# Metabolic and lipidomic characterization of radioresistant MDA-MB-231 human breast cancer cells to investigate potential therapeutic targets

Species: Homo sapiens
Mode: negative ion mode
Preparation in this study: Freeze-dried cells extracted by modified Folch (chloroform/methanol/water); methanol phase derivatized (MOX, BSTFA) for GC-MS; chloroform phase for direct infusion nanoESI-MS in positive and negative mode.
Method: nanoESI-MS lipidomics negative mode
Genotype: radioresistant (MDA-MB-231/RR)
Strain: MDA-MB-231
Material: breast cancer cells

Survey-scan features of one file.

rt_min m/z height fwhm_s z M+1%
1.84 599.8 4.2e3 5 - -
1.84 579.6 3.5e3 2 - -
1.84 1030.4 3.3e3 10 - -
1.84 1014.4 3.0e3 4 - -
1.84 1013.6 2.7e3 3 - -
1.84 595.7 5.5e3 2 - -
1.84 508.9 5.2e3 3 - -
1.84 805.6 4.2e3 3 - -
1.84 611.6 4.0e3 2 - -
1.84 567.4 3.5e3 1 - -
1.84 591.7 3.3e3 1 - -
1.84 1059.9 3.2e3 2 - -
1.84 790.4 6.4e3 9 - -
1.84 761.4 6.4e3 10 - -
1.84 759.5 6.0e3 6 - -
1.84 550.1 5.0e3 6 - -
1.84 598.2 4.0e3 9 - -
1.84 626.2 3.4e3 9 - -
1.84 816.4 3.3e3 3 - -
1.84 766.7 3.3e3 1 - -
1.84 551.4 3.2e3 4 - -
1.84 484.5 2.7e3 2 - -
1.85 577.7 5.2e3 2 - -
1.85 810.5 4.7e3 8 - -
1.85 721.6 4.0e3 4 - -
1.85 749.7 3.5e3 2 - -
1.85 1058.8 2.8e3 8 - -
1.85 887.9 5.2e3 2 1 73
1.85 612.6 4.9e3 2 - -
1.85 834.7 3.8e3 4 - -
1.85 722.5 3.5e3 4 - -
1.85 539.1 6.4e3 5 - -
1.85 595.9 6.0e3 1 - -
1.85 580.4 4.3e3 2 - -
1.85 593.3 3.6e3 5 - -
1.85 588.5 3.5e3 3 - -
1.85 557.0 5.5e3 6 - -
1.85 819.4 4.5e3 4 - -
1.85 886.1 4.3e3 3 - -
1.85 549.9 3.5e3 1 - -
1.85 693.6 3.0e3 5 - -
1.85 837.8 2.7e3 1 - -
1.85 750.6 4.4e3 5 1 53
1.85 606.3 4.1e3 4 - -
1.85 833.5 3.8e3 5 - -
1.85 1069.8 3.6e3 4 - -
1.85 832.3 3.5e3 3 - -
1.85 1069.3 3.4e3 6 - -
1.85 861.6 3.4e3 4 1 74
1.85 1042.5 3.2e3 7 - -
1.85 762.1 3.0e3 1 - -
1.85 510.3 2.9e3 8 - -
1.85 1059.5 2.9e3 4 - -
1.86 766.5 4.3e3 9 - -
1.86 511.1 4.3e3 16 - -
1.86 560.5 4.2e3 5 - -
1.86 864.6 3.4e3 5 1 72
1.86 636.9 3.2e3 1 - -
1.86 510.6 3.1e3 5 - -
1.86 804.4 3.0e3 8 - -
1.86 659.1 3.0e3 1 - -
1.86 763.4 2.9e3 5 - -
1.86 1039.3 2.7e3 5 - -
1.86 1062.7 3.6e3 4 - -
1.86 819.6 3.4e3 1 - -
1.86 641.1 3.0e3 12 - -
1.86 1013.6 2.8e3 3 - -
1.86 785.0 6.3e3 4 - -
1.86 750.6 4.2e3 4 1 56
1.86 1036.6 3.1e3 10 1 75
1.86 1061.8 2.9e3 3 - -
1.86 789.6 6.8e3 1 - -
1.86 606.9 6.8e3 3 - -
1.86 808.5 6.5e3 7 - -
1.86 887.6 6.1e3 6 - -
1.86 549.5 3.8e3 7 - -
1.86 746.5 3.2e3 1 - -
1.86 1098.1 3.0e3 2 - -
1.86 601.0 2.9e3 14 - -
1.86 640.3 2.8e3 2 - -
1.86 589.0 3.3e3 10 - -
1.86 533.1 3.0e3 7 - -
1.87 612.5 6.3e3 1 - -
1.87 719.6 4.8e3 5 - -
1.87 597.2 4.5e3 4 - -
1.87 806.9 4.1e3 2 - -
1.87 1067.7 4.0e3 12 1 105
1.87 762.0 3.7e3 8 - -
1.87 784.7 3.4e3 1 - -
1.87 742.6 2.9e3 4 1 55
1.87 1084.6 2.9e3 5 - -
1.87 536.0 6.7e3 8 - -
1.87 579.9 4.6e3 2 - -
1.87 810.5 4.1e3 2 - -
1.87 616.4 3.9e3 1 - -
1.87 831.2 3.1e3 3 - -
1.87 837.4 2.7e3 5 - -
1.87 792.6 2.7e3 3 - -
1.87 818.4 5.7e3 4 - -
1.87 613.3 4.9e3 5 - -
1.87 576.1 4.7e3 5 - -
1.87 774.5 4.1e3 4 - -
1.87 775.6 3.6e3 9 - -
1.87 640.1 3.6e3 8 - -
1.87 591.3 3.5e3 5 - -
1.87 581.8 3.4e3 2 - -
1.87 778.4 3.1e3 5 - -
1.87 593.7 6.9e3 1 - -
1.87 594.9 5.3e3 3 - -
1.87 509.0 4.4e3 4 - -
1.87 784.0 4.3e3 9 - -
1.87 722.5 3.6e3 4 1 61
1.87 745.5 3.2e3 5 - -
1.88 784.5 4.9e3 9 - -
1.88 577.6 4.4e3 3 - -
1.88 613.6 4.4e3 3 - -
1.88 1042.7 2.9e3 5 - -
1.88 844.5 2.8e3 7 1 65
1.88 558.8 6.7e3 5 - -
1.88 718.5 6.2e3 3 1 71
1.88 1041.4 3.2e3 10 - -
1.88 614.4 3.6e3 4 - -
1.88 811.7 3.3e3 3 - -
1.88 811.0 3.3e3 7 - -
1.88 638.4 3.1e3 3 - -
1.88 762.7 2.9e3 1 - -
1.88 835.6 5.1e3 7 - -
1.88 587.7 4.5e3 3 - -
1.88 591.7 3.6e3 3 - -
1.88 641.7 2.9e3 1 - -
1.88 758.2 5.1e3 15 - -
1.88 626.2 4.0e3 10 - -
1.88 805.9 3.9e3 2 - -
1.88 606.2 3.6e3 3 - -
1.88 751.5 3.2e3 5 1 58
1.88 634.7 3.2e3 13 - -
1.88 589.6 3.2e3 3 - -
1.88 648.2 2.7e3 3 - -
1.88 830.8 2.7e3 3 - -
1.89 1066.6 4.3e3 16 - -
1.89 642.1 3.2e3 8 - -
1.89 804.5 3.1e3 7 - -
1.89 624.4 3.1e3 10 - -
1.89 750.8 2.9e3 1 - -
1.89 605.0 2.8e3 6 - -
1.89 816.4 4.2e3 5 - -
1.89 580.9 4.0e3 9 - -
1.89 640.8 3.6e3 4 - -
1.89 590.8 2.9e3 5 - -
1.89 538.7 4.9e3 5 - -
1.89 632.4 3.9e3 4 - -
1.89 861.5 3.7e3 7 - -
1.89 1066.9 3.6e3 6 - -
1.89 1014.5 3.3e3 5 - -
1.89 746.8 3.0e3 3 - -
1.89 718.6 6.6e3 5 - -
1.89 776.8 3.3e3 1 - -
1.89 636.1 3.0e3 7 - -
1.89 746.4 2.7e3 3 - -
1.89 810.6 4.0e3 3 - -
1.89 1045.1 3.1e3 3 - -
1.89 1061.4 2.9e3 1 1 101
1.90 834.4 4.4e3 7 - -
1.90 598.3 3.9e3 8 - -
1.90 618.2 3.3e3 2 - -
1.90 1087.1 3.1e3 3 - -
1.90 863.3 3.1e3 1 - -
1.90 575.4 3.0e3 5 - -
1.90 862.5 3.0e3 2 - -
1.90 560.7 5.8e3 4 - -
1.90 539.4 5.0e3 2 - -
1.90 631.2 4.1e3 7 - -
1.90 640.8 3.0e3 2 - -
1.90 1012.4 2.7e3 8 - -
1.90 582.8 6.7e3 1 - -
1.90 559.2 5.7e3 1 - -
1.90 887.3 4.8e3 2 - -
1.90 1067.1 3.1e3 2 - -
1.90 539.7 2.7e3 4 - -
1.90 863.6 5.4e3 5 1 54
1.90 509.1 4.7e3 7 - -
1.90 549.9 4.0e3 3 - -
1.90 721.7 3.9e3 1 - -
1.90 808.5 6.6e3 4 - -
1.90 790.1 3.9e3 2 - -
1.90 748.3 3.7e3 2 - -
1.90 577.1 3.7e3 2 - -
1.90 597.0 3.5e3 6 - -
1.90 1090.2 3.4e3 5 - -
1.90 721.6 3.3e3 4 - -
1.90 598.7 3.0e3 7 - -
1.90 776.3 2.8e3 1 - -
1.90 602.0 2.7e3 8 - -
1.91 590.2 6.0e3 4 - -
1.91 537.9 4.7e3 1 - -
1.91 810.0 4.1e3 7 - -
1.91 744.7 3.0e3 5 - -
1.91 598.9 3.0e3 4 - -
1.91 836.0 3.0e3 1 - -
1.91 834.4 4.1e3 5 - -
